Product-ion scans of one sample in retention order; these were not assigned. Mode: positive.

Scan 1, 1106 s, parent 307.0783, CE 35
131.012=999, 144.978=52, 176.959=44, 261.079=55, 279.186=42, 289.067=423

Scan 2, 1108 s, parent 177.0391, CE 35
95.023=49, 128.985=71, 140.863=999, 158.884=59

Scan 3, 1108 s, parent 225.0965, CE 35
104.948=67, 147.027=96, 165.101=94, 179.028=170, 183.120=59, 184.022=75, 189.027=116, 197.087=179, 204.066=72, 207.068=999
208.202=87, 209.029=344

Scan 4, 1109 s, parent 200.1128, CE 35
68.900=79, 79.091=71, 83.119=113, 95.026=128, 107.911=71, 111.082=134, 112.022=137, 122.007=72, 136.043=94, 158.908=184
172.159=117, 181.855=838, 183.028=999, 190.975=137

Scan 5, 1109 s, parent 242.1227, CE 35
129.115=52, 144.075=162, 172.224=106, 177.030=287, 183.024=712, 196.038=463, 197.183=207, 201.051=88, 201.860=59, 210.136=60
211.902=56, 214.163=242, 223.950=999, 224.955=519

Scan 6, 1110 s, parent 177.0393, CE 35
94.962=48, 128.917=74, 140.909=999, 158.910=52

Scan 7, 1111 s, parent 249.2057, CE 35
100.983=44, 114.947=289, 116.854=129, 159.051=44, 173.010=999, 174.818=87, 203.058=44, 220.951=50, 231.018=460

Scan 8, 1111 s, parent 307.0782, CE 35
131.005=999, 145.087=62, 177.057=57, 261.094=74, 289.083=369

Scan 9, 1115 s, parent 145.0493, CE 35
98.907=250, 127.028=999

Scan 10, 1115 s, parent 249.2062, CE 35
86.995=41, 114.926=237, 116.907=120, 173.020=999, 174.982=70, 203.087=59, 230.982=414

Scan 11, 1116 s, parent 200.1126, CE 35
81.049=59, 97.028=57, 98.109=90, 108.037=68, 135.920=62, 155.202=64, 156.044=68, 157.839=76, 159.044=105, 164.088=152
172.177=132, 181.980=999, 183.031=801, 191.066=137

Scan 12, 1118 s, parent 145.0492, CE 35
98.903=256, 126.936=999

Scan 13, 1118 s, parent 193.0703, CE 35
128.927=111, 146.833=999, 156.934=439, 163.175=47, 165.054=149, 174.936=344

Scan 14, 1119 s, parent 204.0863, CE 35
84.005=80, 85.000=265, 95.888=149, 114.000=533, 125.986=495, 126.968=77, 137.874=188, 144.053=256, 144.953=905, 156.047=245
163.059=173, 168.003=999, 186.002=616, 186.995=380

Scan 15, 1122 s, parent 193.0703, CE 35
128.960=81, 146.896=999, 151.103=41, 156.962=452, 163.063=77, 164.805=193, 174.982=382

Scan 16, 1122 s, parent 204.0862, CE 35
59.889=999, 84.964=252, 95.873=205, 113.924=701, 125.889=469, 138.099=197, 143.954=265, 144.949=976, 156.010=246, 162.130=101
163.031=244, 167.982=924, 186.004=588, 186.991=353

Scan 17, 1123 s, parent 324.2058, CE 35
268.184=999

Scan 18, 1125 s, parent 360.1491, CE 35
179.934=66, 198.166=55, 235.012=68, 272.084=103, 289.020=179, 297.332=69, 299.914=95, 306.907=48, 315.764=60, 324.767=883
342.117=112, 342.893=999

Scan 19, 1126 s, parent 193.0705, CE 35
128.890=62, 146.944=999, 156.983=427, 162.856=73, 164.826=230, 174.994=407

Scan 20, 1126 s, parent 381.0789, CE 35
131.056=258, 183.093=128, 200.890=643, 219.084=881, 291.069=251, 316.012=135, 319.044=520, 321.117=118, 335.087=107, 337.027=187
344.131=101, 345.020=141, 362.318=154, 363.033=999

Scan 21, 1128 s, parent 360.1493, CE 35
163.125=44, 198.072=72, 272.032=111, 276.728=49, 279.192=46, 288.681=137, 292.072=126, 306.961=103, 313.218=44, 324.203=500
324.896=999, 333.298=134, 339.227=78, 343.102=340

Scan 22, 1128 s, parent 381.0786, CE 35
131.119=156, 156.972=60, 200.904=310, 219.084=363, 274.932=80, 283.027=59, 290.217=74, 291.167=133, 293.233=59, 319.041=104
320.931=127, 335.093=92, 351.047=101, 362.972=999

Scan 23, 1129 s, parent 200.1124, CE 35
82.021=90, 96.855=113, 111.975=122, 113.998=98, 116.021=118, 122.077=153, 129.129=105, 154.017=155, 158.086=95, 158.807=173
172.138=270, 182.139=999, 183.018=933, 185.201=85

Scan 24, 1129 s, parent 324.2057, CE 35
268.180=999

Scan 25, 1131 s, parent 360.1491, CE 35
144.849=47, 226.869=42, 288.007=59, 288.795=79, 307.100=51, 324.743=999, 341.384=558, 342.362=628, 343.046=437

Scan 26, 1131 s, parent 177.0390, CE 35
94.933=51, 128.904=70, 140.905=999

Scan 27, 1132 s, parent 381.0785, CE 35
130.992=81, 201.047=474, 218.999=365, 265.068=55, 275.006=42, 281.264=43, 290.836=89, 300.777=56, 319.084=198, 320.028=51
335.185=46, 337.088=51, 344.947=100, 363.170=999

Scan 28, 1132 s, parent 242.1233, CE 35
129.098=68, 143.850=59, 166.211=64, 177.018=164, 183.030=668, 188.775=118, 194.174=58, 195.823=240, 197.254=136, 201.036=160
207.091=103, 213.947=118, 223.984=999, 225.015=722

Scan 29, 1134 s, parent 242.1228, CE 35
83.932=80, 171.986=94, 177.136=170, 182.957=907, 196.018=206, 197.117=148, 200.153=135, 201.034=87, 207.010=113, 211.882=89
214.101=211, 223.102=67, 224.044=999, 224.971=417

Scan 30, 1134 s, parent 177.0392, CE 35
94.911=47, 128.952=67, 140.930=999, 158.957=45

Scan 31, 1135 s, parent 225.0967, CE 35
104.969=85, 126.978=47, 147.000=108, 151.091=42, 165.054=104, 179.096=169, 181.032=50, 183.901=92, 189.064=160, 197.000=179
207.076=999, 208.161=62, 208.982=385, 210.909=71

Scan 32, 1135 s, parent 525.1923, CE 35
165.039=183, 183.070=999, 344.840=47, 348.970=135, 394.886=45

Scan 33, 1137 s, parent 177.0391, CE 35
94.966=50, 128.979=71, 140.927=999, 158.843=51

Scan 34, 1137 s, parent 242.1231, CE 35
136.095=66, 154.062=82, 172.039=98, 177.051=129, 178.836=104, 182.949=834, 195.999=101, 197.100=299, 197.977=99, 200.106=71
201.039=189, 206.971=118, 224.159=999, 225.050=514

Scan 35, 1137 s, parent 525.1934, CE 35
165.070=166, 183.082=999, 349.081=52, 362.864=42

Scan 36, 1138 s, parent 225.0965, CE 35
147.062=81, 163.027=52, 164.993=82, 179.113=88, 183.056=70, 183.914=68, 189.125=104, 196.928=95, 204.088=67, 206.990=999
208.196=107, 209.099=342

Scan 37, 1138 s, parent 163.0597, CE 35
102.984=105, 107.035=75, 117.007=364, 121.021=375, 126.916=59, 134.934=97, 145.006=999

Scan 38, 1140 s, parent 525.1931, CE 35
165.036=161, 182.976=999, 348.969=84

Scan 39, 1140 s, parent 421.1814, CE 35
137.056=45, 164.975=150, 183.040=999, 403.255=48

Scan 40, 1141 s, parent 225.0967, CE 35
105.080=69, 147.064=113, 151.092=41, 162.976=47, 164.999=71, 178.976=129, 181.020=52, 183.216=52, 183.959=113, 189.057=108
197.014=207, 207.061=999, 209.008=478

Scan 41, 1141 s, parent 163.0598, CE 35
84.924=48, 88.948=62, 102.967=196, 106.947=138, 117.005=577, 121.027=509, 126.922=68, 134.944=174, 144.966=999

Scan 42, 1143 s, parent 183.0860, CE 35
137.042=177, 146.987=168, 164.967=999

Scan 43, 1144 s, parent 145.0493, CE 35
98.931=242, 126.879=999

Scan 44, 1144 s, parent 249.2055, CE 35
100.866=117, 114.929=343, 117.016=128, 173.009=999, 174.909=69, 189.182=54, 193.013=44, 203.137=73, 205.077=48, 221.128=45
231.082=342

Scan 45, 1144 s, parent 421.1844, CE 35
137.104=52, 164.914=111, 183.081=999, 403.201=53

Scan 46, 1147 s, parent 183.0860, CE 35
137.023=167, 146.971=157, 164.945=999

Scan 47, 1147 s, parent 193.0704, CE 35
128.970=74, 146.889=999, 156.957=482, 163.058=78, 165.052=147, 174.977=339

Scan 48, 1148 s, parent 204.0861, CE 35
59.955=999, 84.928=236, 95.950=133, 113.992=581, 126.036=417, 138.019=248, 144.039=224, 145.000=924, 156.071=193, 162.129=200
162.974=265, 168.008=833, 186.017=563, 186.979=412

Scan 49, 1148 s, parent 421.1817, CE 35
137.064=68, 164.964=140, 183.053=999

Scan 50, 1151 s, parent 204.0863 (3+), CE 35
59.941=848, 84.954=164, 96.015=180, 113.973=579, 126.031=444, 126.990=121, 137.978=203, 144.058=229, 145.048=999, 156.028=256
162.937=313, 167.966=861, 186.019=700, 187.079=300

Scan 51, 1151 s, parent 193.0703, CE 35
129.035=63, 146.847=999, 156.921=356, 163.037=89, 164.175=58, 164.964=163, 174.995=374

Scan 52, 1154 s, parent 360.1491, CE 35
107.066=41, 163.040=61, 198.067=93, 289.033=120, 306.861=165, 313.294=69, 318.936=51, 324.760=999, 342.666=963

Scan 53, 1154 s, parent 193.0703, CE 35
128.966=74, 146.995=999, 149.033=45, 156.881=492, 162.900=76, 165.035=156, 174.954=466

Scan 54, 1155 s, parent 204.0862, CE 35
84.960=224, 95.870=203, 114.029=608, 125.944=437, 126.975=98, 138.017=228, 143.992=234, 144.954=859, 156.001=225, 161.954=111
163.015=382, 167.957=999, 185.986=629, 187.064=383

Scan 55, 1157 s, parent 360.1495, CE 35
144.978=55, 162.820=47, 197.970=114, 271.810=92, 276.929=92, 288.940=99, 292.863=40, 306.927=84, 324.181=212, 324.835=734
341.318=460, 342.072=85, 342.801=999

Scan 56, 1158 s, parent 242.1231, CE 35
128.070=65, 163.171=74, 172.003=60, 183.146=714, 192.893=81, 196.120=292, 197.195=95, 197.885=60, 200.916=100, 206.120=97
210.080=64, 214.236=102, 224.083=999, 225.070=287

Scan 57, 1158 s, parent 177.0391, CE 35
94.953=52, 128.922=71, 140.909=999, 158.974=52

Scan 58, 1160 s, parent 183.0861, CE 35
136.997=191, 146.974=156, 164.931=999

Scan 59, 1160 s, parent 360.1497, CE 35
106.093=91, 163.019=49, 180.019=116, 198.204=166, 287.838=41, 288.973=217, 297.246=97, 306.949=146, 324.346=459, 324.959=999
332.140=49, 334.225=57, 341.342=962, 343.199=503

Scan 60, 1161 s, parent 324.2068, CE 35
268.106=999

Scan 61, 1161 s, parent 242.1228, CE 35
84.955=57, 109.037=49, 150.135=75, 172.163=69, 182.987=999, 195.203=53, 196.078=208, 196.986=71, 200.072=76, 200.971=83
214.105=120, 224.015=698, 224.940=279, 233.049=45

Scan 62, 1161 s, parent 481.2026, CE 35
165.011=168, 182.960=999

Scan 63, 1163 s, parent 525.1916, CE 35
165.007=157, 183.037=999

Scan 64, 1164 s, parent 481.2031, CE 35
165.023=147, 183.059=999

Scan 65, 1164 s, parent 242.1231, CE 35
128.028=78, 154.038=133, 169.807=74, 171.060=78, 172.088=142, 183.086=756, 195.967=300, 197.064=270, 201.032=398, 206.850=175
212.248=103, 214.195=165, 223.925=999, 224.933=357

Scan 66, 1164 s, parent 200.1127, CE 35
72.936=48, 80.887=47, 112.095=53, 126.054=53, 137.040=52, 140.109=50, 154.197=164, 158.870=301, 164.092=120, 170.098=71
171.839=104, 181.922=999, 183.061=839, 190.859=82

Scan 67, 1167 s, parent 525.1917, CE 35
165.021=180, 183.038=999, 349.018=40

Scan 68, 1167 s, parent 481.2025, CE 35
147.046=40, 165.002=208, 183.000=999

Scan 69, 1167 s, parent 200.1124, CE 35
68.955=45, 83.898=63, 97.014=90, 112.042=147, 112.921=69, 125.998=53, 128.034=66, 154.124=124, 157.978=108, 159.011=313
164.066=54, 182.077=999, 183.006=981, 191.213=51

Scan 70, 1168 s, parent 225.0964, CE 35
105.007=59, 118.951=66, 136.948=63, 147.027=99, 165.001=54, 178.980=108, 181.018=47, 182.983=45, 183.972=114, 189.002=117
197.155=105, 207.032=999, 208.233=110, 208.976=464

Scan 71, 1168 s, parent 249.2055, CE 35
100.953=64, 116.966=119, 172.984=999, 175.130=65, 189.050=51, 203.094=71, 230.983=384

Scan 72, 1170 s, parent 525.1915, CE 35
165.024=176, 183.028=999

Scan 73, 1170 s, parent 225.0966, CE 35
105.001=47, 147.022=119, 151.064=66, 164.993=92, 179.052=98, 189.115=86, 196.985=127, 206.977=999, 208.151=42, 209.081=438

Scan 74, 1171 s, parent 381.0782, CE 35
130.896=307, 201.011=529, 219.085=572, 260.953=161, 275.005=164, 290.899=189, 318.997=373, 320.866=105, 335.061=98, 337.250=200
345.069=124, 351.292=399, 363.030=999, 365.042=115

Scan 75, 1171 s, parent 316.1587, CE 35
137.040=999, 154.078=154, 226.004=92, 231.158=84, 270.083=140, 271.054=346, 272.154=204, 273.182=124, 274.925=482, 287.360=243
295.172=111, 296.257=84, 299.726=90, 300.953=245

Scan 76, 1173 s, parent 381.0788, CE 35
131.135=222, 183.135=88, 201.036=374, 219.081=427, 230.939=94, 261.136=84, 274.875=102, 291.070=282, 319.073=620, 334.696=227
337.310=78, 345.010=75, 352.685=84, 362.994=999

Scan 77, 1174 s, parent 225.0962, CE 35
104.905=57, 147.039=58, 160.953=41, 165.017=40, 179.084=141, 181.114=51, 183.983=62, 189.095=99, 197.011=79, 207.000=999
207.958=111, 209.034=377, 210.991=77

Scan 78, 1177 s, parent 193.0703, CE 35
128.980=76, 146.935=999, 149.005=45, 156.949=465, 163.072=67, 164.974=237, 174.936=493

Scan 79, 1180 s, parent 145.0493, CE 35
98.956=270, 126.885=999

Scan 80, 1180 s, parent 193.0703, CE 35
129.045=61, 146.840=999, 156.951=417, 163.029=89, 164.998=171, 174.927=382

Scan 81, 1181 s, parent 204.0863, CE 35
84.989=256, 96.032=112, 113.966=588, 126.039=591, 138.012=200, 144.024=199, 144.988=999, 156.019=174, 162.063=102, 162.964=377
168.062=952, 181.065=127, 186.089=603, 187.027=401

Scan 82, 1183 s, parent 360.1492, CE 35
180.111=85, 184.049=44, 198.193=48, 288.879=82, 307.154=41, 313.338=102, 324.345=435, 325.024=633, 330.307=70, 341.313=372
342.161=406, 342.845=999

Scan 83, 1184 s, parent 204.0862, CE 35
59.918=999, 84.967=267, 95.925=189, 113.976=587, 125.972=423, 137.893=248, 143.975=268, 144.981=880, 156.058=279, 162.063=122
162.944=324, 167.963=973, 185.982=654, 187.036=311

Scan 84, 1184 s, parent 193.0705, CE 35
128.964=103, 146.914=999, 157.020=469, 162.931=66, 164.892=140, 174.958=272

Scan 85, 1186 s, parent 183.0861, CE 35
136.976=178, 147.009=155, 165.000=999

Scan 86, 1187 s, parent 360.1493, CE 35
162.903=66, 184.088=51, 272.111=41, 276.170=67, 288.702=61, 306.816=59, 323.294=60, 324.832=928, 341.416=380, 342.695=999

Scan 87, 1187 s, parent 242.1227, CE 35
167.205=49, 171.844=44, 178.139=56, 182.235=83, 183.087=999, 196.042=304, 197.219=93, 200.895=134, 206.101=129, 207.056=61
212.064=58, 218.772=41, 224.132=515, 225.010=277

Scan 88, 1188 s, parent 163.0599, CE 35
84.946=53, 88.958=77, 102.883=215, 107.015=210, 117.001=768, 121.017=414, 127.003=82, 135.020=129, 145.030=999

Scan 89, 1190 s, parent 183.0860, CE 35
136.960=167, 146.926=175, 164.977=999

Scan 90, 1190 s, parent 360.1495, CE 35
127.041=50, 148.948=45, 180.056=64, 198.093=103, 259.002=42, 288.117=91, 289.026=89, 315.190=42, 323.878=162, 324.903=999
341.308=358

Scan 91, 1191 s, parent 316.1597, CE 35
100.971=46, 271.149=61, 272.033=49, 274.263=42, 275.018=43, 297.190=62, 298.134=262, 298.779=999

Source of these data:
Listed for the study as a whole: Petroselinum crispum, blank sample
Mass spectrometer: LTQ-FT (Thermo Fisher Scientific)
This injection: cultivar: Paramount; tissue: shoot; organism: Petroselinum crispum; treatment: greenhouse grown, 15N labeled
Project: LC-MS analysis of parsley
